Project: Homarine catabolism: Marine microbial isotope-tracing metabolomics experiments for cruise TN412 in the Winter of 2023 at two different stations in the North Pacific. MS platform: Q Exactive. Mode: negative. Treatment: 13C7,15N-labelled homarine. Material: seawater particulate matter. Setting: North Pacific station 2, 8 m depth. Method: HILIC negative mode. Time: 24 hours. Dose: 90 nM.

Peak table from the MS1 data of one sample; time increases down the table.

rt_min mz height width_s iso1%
9.20 302.683 2.0e5 36 -
9.20 61.027 1.1e5 28 -
9.20 301.889 7.2e4 12 -
9.20 137.940 5.4e4 7 -
9.20 98.966 5.0e4 26 -
9.22 218.896 7.8e4 24 -
9.22 87.008 6.4e4 26 -
9.23 115.075 2.2e5 169 -
9.23 253.093 1.7e5 13 -
9.23 116.024 1.2e5 21 -
9.23 61.998 1.1e5 213 -
9.23 158.844 1.0e5 21 -
9.23 288.729 6.6e4 7 -
9.23 185.083 6.4e4 17 -
9.25 87.044 3.1e5 94 -
9.25 80.902 8.1e4 19 -
9.25 120.908 6.8e4 32 -
9.25 256.236 6.1e4 12 -
9.26 118.910 8.9e4 29 -
9.26 179.844 6.5e4 5 -
9.28 94.913 1.4e5 39 -
9.28 96.911 1.2e5 32 -
9.28 268.732 8.2e4 14 -
9.28 386.641 7.4e4 18 -
9.28 267.736 7.1e4 15 -
9.28 181.842 5.9e4 11 -
9.30 151.025 2.3e5 27 -
9.30 101.060 1.3e5 137 -
9.30 304.729 9.5e4 13 -
9.30 152.995 6.2e4 5 -
9.31 157.015 2.6e5 371 -
9.31 254.882 2.6e5 24 -
9.31 93.033 2.6e5 188 -
9.31 61.115 2.0e5 41 -
9.31 96.969 1.5e5 22 -
9.31 286.731 1.3e5 21 -
9.31 298.686 6.3e4 8 -
9.31 200.822 5.4e4 11 -
9.33 296.687 2.0e5 8 -
9.33 388.639 8.6e4 20 -
9.33 226.942 6.4e4 18 -
9.34 92.049 1.5e5 34 -
9.34 80.877 1.3e5 7 -
9.34 80.953 8.7e4 7 -
9.36 160.842 1.8e5 21 -
9.36 214.081 1.4e5 73 -
9.36 284.733 1.3e5 19 -
9.36 80.902 9.1e4 16 -
9.36 161.046 7.2e4 25 -
9.36 107.037 6.8e4 16 -
9.36 301.683 6.6e4 34 -
9.37 104.024 5.4e4 7 -
9.39 61.036 8.7e4 16 -
9.39 282.735 5.4e4 19 -
9.39 184.062 5.2e4 37 -
9.41 212.018 4.4e4 9 -
9.42 124.051 2.4e5 8 -
9.42 306.678 2.2e5 36 -
9.42 111.055 2.0e5 18 -
9.42 69.008 9.2e4 23 -
9.42 305.680 8.1e4 28 -
9.42 303.887 6.6e4 16 -
9.44 162.840 7.9e4 19 -
9.44 129.091 7.2e4 61 -
9.45 265.922 1.2e5 10 -
9.45 301.889 7.1e4 9 -
9.45 144.974 6.8e4 18 -
9.45 263.924 4.9e4 7 -
9.48 304.680 2.8e5 36 -
9.48 300.685 9.5e4 21 -
9.48 308.676 9.4e4 32 -
9.48 80.877 7.8e4 6 -
9.48 124.064 4.5e4 8 -
9.50 157.012 4.1e4 7 -
9.51 296.687 2.4e5 7 -
9.51 298.685 8.1e4 4 -
9.51 160.062 5.8e4 6 -
9.51 190.073 5.5e4 26 -
9.51 108.039 5.1e4 18 -
9.53 77.968 4.4e4 26 -
9.55 211.912 6.7e4 7 -
9.55 200.094 6.5e4 7 -
9.55 202.073 6.1e4 12 -
9.55 110.043 5.8e4 21 -
9.55 98.035 5.5e4 13 -
9.55 78.881 5.1e4 6 -
9.55 84.019 4.8e4 18 -
9.56 121.028 9.5e4 80 -
9.56 412.148 5.9e4 13 -
9.59 152.046 6.3e4 10 -
9.59 72.008 4.5e4 30 -
9.59 127.050 3.5e4 11 -
9.61 163.896 6.8e4 21 -
9.61 161.083 5.7e4 52 -
9.62 61.004 5.6e4 14 -
9.62 128.034 4.0e4 34 -
9.64 165.894 9.0e4 19 -
9.64 61.036 8.7e4 22 -
9.64 166.957 7.1e4 26 -
9.65 188.939 8.5e4 19 -
9.65 191.093 5.5e4 12 -
9.65 96.984 4.6e4 30 -
9.65 283.630 4.0e4 21 -
9.65 165.078 3.9e4 5 -
9.67 78.966 5.1e4 26 -
9.67 168.042 3.9e4 8 -
9.67 294.904 3.9e4 9 -
9.70 140.965 1.6e5 20 -
9.70 119.024 9.1e4 29 -
9.70 160.051 8.0e4 20 -
9.70 210.078 6.8e4 15 -
9.70 225.089 6.0e4 39 -
9.70 183.067 4.7e4 24 -
9.70 154.947 4.2e4 17 -
9.70 142.040 4.0e4 10 -
9.70 117.045 3.9e4 17 -
9.70 146.024 3.6e4 36 -
9.72 114.055 1.6e5 12 -
9.72 162.959 1.2e5 21 -
9.72 134.960 5.9e4 15 -
9.73 246.930 8.5e4 18 -
9.73 132.983 8.5e4 29 -
9.73 312.902 4.7e4 14 -
9.73 206.046 4.3e4 19 -
9.73 222.915 4.0e4 12 -
9.75 282.084 1.0e5 13 -
9.75 95.975 4.2e4 49 -
9.75 142.962 3.4e4 7 -
9.76 90.970 2.7e5 72 -
9.76 180.958 1.3e5 20 -
9.76 228.932 8.3e4 19 -
9.76 148.112 4.5e4 9 -
9.76 239.140 3.8e4 19 -
9.76 87.019 3.8e4 14 -
9.76 172.976 3.5e4 11 -
9.78 116.927 1.3e5 23 -
9.78 172.957 1.0e5 17 -
9.78 200.094 4.8e4 17 -
9.79 99.019 9.5e4 27 -
9.79 119.060 6.4e4 37 -
9.79 160.062 5.3e4 14 -
9.79 115.029 4.1e4 26 -
9.79 238.949 3.9e4 16 -
9.79 174.078 3.9e4 21 -
9.79 158.071 3.7e4 15 -
9.79 127.050 3.6e4 17 -
9.79 139.050 3.4e4 15 -
9.81 157.011 3.4e4 8 -
9.83 258.733 4.5e4 5 -
9.84 172.062 8.9e4 12 -
9.84 284.268 3.7e4 12 -
9.86 124.051 1.6e5 25 -
9.86 165.077 5.0e4 24 -
9.86 123.019 4.3e4 62 -
9.86 212.018 3.9e4 26 -
9.87 75.993 1.0e5 64 -
9.87 173.046 7.5e4 9 -
9.87 133.040 6.7e4 12 -
9.87 201.078 5.1e4 35 -
9.87 104.024 4.9e4 10 -
9.87 260.731 4.9e4 12 -
9.87 203.093 4.3e4 27 -
9.87 146.054 4.2e4 8 -
9.87 228.089 4.0e4 19 -
9.87 94.040 3.4e4 23 -
9.87 94.004 3.4e4 5 -
9.89 76.990 1.2e5 60 -
9.90 61.017 2.8e5 9 -
9.90 90.970 2.7e5 25 -
9.90 214.783 6.7e4 12 -
9.90 211.912 6.1e4 17 -
9.90 185.083 5.5e4 25 -
9.90 103.998 3.8e4 57 -
9.90 191.093 3.6e4 13 -
9.90 235.121 3.5e4 23 -
9.92 414.163 2.1e5 17 25
9.92 212.235 5.1e4 29 -
9.92 198.924 4.9e4 12 -
9.94 135.970 4.0e4 29 -
9.94 218.778 3.5e4 6 -
9.95 216.780 6.7e4 10 -
9.97 197.807 2.5e5 4 -
9.97 136.877 1.9e5 25 -
9.97 61.036 7.6e4 9 -
9.97 61.027 7.0e4 37 -
9.97 283.637 4.2e4 47 -
9.97 256.236 4.1e4 24 -
9.97 174.067 3.9e4 55 -
9.97 101.023 3.4e4 36 -
9.98 152.995 8.5e4 9 -
9.98 141.001 7.8e4 28 -
9.98 148.112 3.5e4 6 -
10.01 257.939 4.1e4 6 -
10.01 108.039 3.9e4 40 -
10.03 129.055 3.6e4 10 -
10.03 87.019 3.4e4 15 -
10.04 197.807 3.0e5 4 -
10.04 195.810 2.5e5 4 -
10.04 170.833 2.3e5 25 -
10.04 138.874 2.1e5 26 -
